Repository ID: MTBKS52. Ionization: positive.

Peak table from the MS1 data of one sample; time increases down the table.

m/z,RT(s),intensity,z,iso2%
417.253,813,9.6e0,-,-
101.006,813,9.1e0,-,-
244.878,813,7.1e0,-,-
101.512,814,1.0e1,-,-
241.887,815,2.9e1,-,-
633.403,815,1.5e1,-,-
244.887,815,9.1e0,-,-
245.883,816,2.3e1,-,-
312.270,816,1.5e1,-,-
102.509,816,6.1e0,-,-
140.998,816,4.0e1,-,-
284.912,816,2.8e1,-,-
111.717,817,4.7e0,-,-
539.189,817,2.0e1,-,-
102.131,817,9.1e0,-,-
715.188,818,6.1e0,-,-
290.613,818,6.1e0,-,-
145.957,818,2.8e1,-,-
199.985,818,5.1e0,-,-
112.969,819,8.1e0,-,-
271.097,819,5.1e0,-,-
100.010,819,1.7e1,-,-
272.881,819,4.1e0,-,-
110.019,820,2.3e1,-,-
158.965,821,2.6e1,-,-
125.973,821,1.4e1,-,-
128.956,821,9.1e0,-,-
241.884,821,2.3e1,-,-
147.957,822,5.1e0,-,-
182.964,822,3.1e1,-,-
142.990,822,2.3e1,-,-
101.072,822,1.9e1,-,-
243.886,823,3.8e1,-,-
113.969,823,2.0e1,-,-
183.963,823,7.1e0,-,-
186.978,824,3.9e1,-,-
188.990,824,9.5e0,-,-
165.986,824,1.4e1,-,-
483.271,824,9.1e0,-,-
169.983,824,4.1e0,-,-
